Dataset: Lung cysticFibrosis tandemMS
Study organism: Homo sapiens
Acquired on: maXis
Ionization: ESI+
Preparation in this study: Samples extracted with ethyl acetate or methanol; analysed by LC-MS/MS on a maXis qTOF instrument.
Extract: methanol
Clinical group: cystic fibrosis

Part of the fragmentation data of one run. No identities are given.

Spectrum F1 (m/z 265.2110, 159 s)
244.180	100
235.175	51
215.179	33
256.195	30
225.014	24
227.148	20
127.150	20
231.170	20
198.153	19
231.848	19
207.164	19
217.935	19
136.112	19
208.173	18
227.030	18
100.076	18
125.132	18
198.009	17
192.140	17
236.179	17
263.131	17
157.079	17
263.072	17
145.015	16
210.060	16
213.165	15

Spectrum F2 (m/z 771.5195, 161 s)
595.388	100
596.392	62
613.400	52
573.405	45
614.403	38
479.304	34
551.408	22
577.379	20
597.396	19
656.437	18
655.413	16
555.419	15
664.013	15
497.333	15
577.434	15
553.085	15
580.272	15
295.885	14
399.256	14
578.380	14
547.680	13
574.462	13
753.385	13
394.290	13
441.259	13
615.413	13
471.301	12
555.351	12
341.192	12
597.906	12
598.345	12
422.246	11
456.281	11
595.054	11
716.678	11
322.197	11

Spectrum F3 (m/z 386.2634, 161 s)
158.116	100
384.196	49
367.820	25
174.148	25
240.213	25
297.211	24
147.071	23
347.839	22
346.897	22
112.112	22
188.887	22
101.024	21
159.117	21
345.971	21
116.106	19
358.251	19
156.910	19
141.896	18
384.714	17
306.805	17
186.168	17
128.074	16
370.879	16
116.000	16
196.939	16
323.223	15
116.069	14
304.242	14

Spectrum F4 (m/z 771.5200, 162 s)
613.403	100
595.391	82
573.413	76
438.277	57
596.386	46
614.410	44
597.411	43
456.287	41
574.410	37
551.403	34
306.202	31
322.201	31
437.888	30
573.010	30
497.315	30
566.803	29
496.102	28
454.292	27
498.309	27
198.113	26
441.244	26
340.200	25
537.328	25
594.267	25
248.018	24
282.207	24
536.369	24
556.402	24
686.411	24
690.054	24
398.298	23
527.335	23
116.105	23
265.135	23
394.278	23
555.382	23

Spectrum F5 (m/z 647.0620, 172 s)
353.986	100
355.986	86
357.981	47
356.987	37
354.988	29
336.959	10
158.975	8
338.955	8
647.059	8
478.349	8
397.826	8
359.981	8
613.353	8
248.285	7
306.077	7
548.398	7
354.040	7
645.044	7
515.028	7
353.217	6
358.034	6
444.793	6
644.347	6
99.107	6
129.068	6
226.122	6
366.939	6
495.836	6
113.022	6
275.040	6
277.045	6
357.023	6
291.047	6
500.201	6
309.672	5
312.715	5

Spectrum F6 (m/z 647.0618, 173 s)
355.985	100
353.988	77
356.985	16
357.980	15
354.990	13
336.957	12
645.037	7
340.957	6
359.984	6
358.983	5
204.017	5
373.996	5
129.075	5
291.056	4
434.996	4
229.889	4
270.213	4
352.963	4
307.080	4
554.349	4
275.032	4
292.048	4
307.837	4
339.968	4
342.932	4
372.006	4
133.978	4
238.066	4
355.836	4
615.601	4
566.912	4
166.946	4
257.813	4
290.048	4
364.189	4
282.887	3

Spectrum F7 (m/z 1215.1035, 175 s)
275.039	100
277.036	71
294.067	28
292.064	28
922.007	26
276.042	22
278.039	21
226.949	19
293.072	12
160.976	12
161.976	11
129.073	11
277.996	11
384.215	11
158.978	10
270.144	10
484.350	10
295.071	10
384.183	9
984.800	9
1058.929	9
1114.839	9
279.030	9
296.060	9
951.964	9
1029.250	9
1071.630	9
96.993	8
291.976	8
927.321	8
1063.933	8
127.049	7
112.938	7
333.075	7
641.869	7
880.515	7

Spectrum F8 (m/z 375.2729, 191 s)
158.118	100
189.081	72
116.071	63
115.076	55
294.026	45
127.965	39
127.074	36
350.310	35
117.076	34
370.354	33
166.928	32
296.220	32
303.260	32
351.026	32
335.133	29
285.150	27
336.961	27
368.710	27
237.094	26
333.061	25
348.132	25
373.293	25
116.103	25
359.236	25
112.089	24
225.142	24
288.921	24
99.105	23
187.152	23
127.109	23
243.024	23
356.260	23
373.050	23
221.065	22
342.056	22
355.198	22

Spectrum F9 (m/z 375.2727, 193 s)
158.117	100
334.184	38
115.076	35
140.103	30
296.219	30
195.042	29
331.157	29
332.056	27
308.910	26
116.069	26
295.221	25
186.152	24
331.212	24
113.060	24
292.133	24
160.980	23
300.216	23
255.032	23
296.707	23
244.923	23
116.110	22
342.181	22
112.045	21
209.049	21
318.977	21
148.122	20
301.859	20
331.042	20
159.100	19
350.150	19
211.822	18
361.332	18
127.945	18
296.738	18
356.263	18

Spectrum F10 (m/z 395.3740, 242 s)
197.131	100
369.149	100
313.204	98
314.999	97
197.198	94
362.411	89
209.965	87
356.064	87
337.242	84
140.952	81
325.835	81
162.953	78
343.323	78
186.921	75
377.370	73
198.186	70
393.214	70
329.245	69
248.304	67
288.955	66
311.060	66
338.321	64
354.194	61
127.069	59
163.151	59
377.800	59
392.818	58
386.938	56
373.896	55

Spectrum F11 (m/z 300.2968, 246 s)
282.278	100
252.268	23
283.280	21
208.233	14
253.763	13
264.267	11
268.254	11
125.128	11
149.131	11
282.157	10
107.083	10
254.248	10
276.932	10
247.239	9
257.245	9
289.750	9
233.110	8
215.171	8
253.272	8
284.275	8

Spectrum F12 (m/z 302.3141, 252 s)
284.295	100
282.278	52
285.296	43
275.030	18
292.901	17
254.308	16
283.278	16
257.931	16
262.856	16
109.102	16
257.028	16
256.266	15
232.928	15
247.956	15
286.320	14
244.889	14
266.277	14
284.982	14
274.154	14
211.223	14
252.267	14
255.283	14
254.284	13
261.905	13
277.084	13
283.172	13
277.933	12
237.873	12
150.824	12
171.811	12
282.134	12
116.921	11
229.027	11
263.127	11
